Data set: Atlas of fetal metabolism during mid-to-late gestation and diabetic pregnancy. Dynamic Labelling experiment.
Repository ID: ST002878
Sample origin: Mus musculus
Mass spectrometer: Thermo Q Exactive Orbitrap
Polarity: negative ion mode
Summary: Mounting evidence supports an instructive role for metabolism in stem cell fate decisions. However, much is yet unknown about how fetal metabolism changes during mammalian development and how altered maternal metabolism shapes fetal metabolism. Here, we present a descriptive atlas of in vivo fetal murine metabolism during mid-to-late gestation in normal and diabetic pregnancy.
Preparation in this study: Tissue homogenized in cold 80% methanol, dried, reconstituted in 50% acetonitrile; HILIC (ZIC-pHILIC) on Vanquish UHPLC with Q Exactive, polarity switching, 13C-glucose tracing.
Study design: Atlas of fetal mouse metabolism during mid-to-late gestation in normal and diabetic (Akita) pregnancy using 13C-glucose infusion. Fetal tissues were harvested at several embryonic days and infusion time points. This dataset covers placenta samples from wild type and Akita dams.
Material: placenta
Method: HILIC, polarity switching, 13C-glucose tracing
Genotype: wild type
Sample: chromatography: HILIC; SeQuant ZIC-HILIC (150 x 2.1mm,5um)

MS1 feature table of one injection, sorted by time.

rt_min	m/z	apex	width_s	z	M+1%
25.01	845.7194	1.1e4	35	-	-
25.07	133.0391	1.3e4	100	-	-
25.07	185.0440	1.3e4	114	-	-
25.18	88.0388	1.3e4	114	-	-
25.18	355.8711	1.3e4	55	-	-
25.18	189.0762	1.2e4	28	-	-
25.18	186.0766	1.1e4	86	-	-
25.18	266.1500	1.1e4	66	-	-
25.18	137.0227	1.1e4	38	-	-
25.18	840.6970	1.0e4	103	-	-
25.18	235.1325	9.9e3	76	-	-
25.18	139.0496	9.7e3	31	-	-
25.24	82.9731	3.6e4	131	-	-
25.24	127.0384	1.4e4	162	-	-
25.24	108.0199	1.4e4	28	-	-
25.24	735.8648	1.1e4	148	-	-
25.30	78.9653	1.1e4	35	-	-
25.36	188.9286	2.1e4	59	-	-
25.36	91.6373	1.4e4	138	-	-
25.42	628.7677	9.5e3	21	-	-
25.53	96.9911	1.1e4	38	-	-
25.53	281.1493	8.5e3	35	-	-
25.64	155.0697	1.5e4	251	-	-
25.64	833.2750	1.1e4	49	-	-
25.71	188.9283	2.5e4	28	-	-
25.71	227.0911	1.4e4	261	-	-
25.71	259.1054	1.0e4	38	-	-
25.76	108.0201	1.4e4	49	-	-
25.76	138.0544	1.1e4	45	-	-
25.76	984.1687	1.0e4	31	-	-
25.82	129.0177	1.4e4	183	-	-
25.88	340.2016	1.4e4	42	-	-
25.88	166.0468	1.3e4	127	-	-
25.88	866.2603	1.2e4	28	-	-
25.88	468.8528	1.1e4	59	-	-
25.88	133.0391	8.6e3	31	-	-
25.93	96.0551	1.0e4	38	-	-
25.99	91.6373	1.7e4	38	-	-
25.99	852.7066	1.6e4	86	-	-
25.99	208.0964	1.4e4	227	-	-
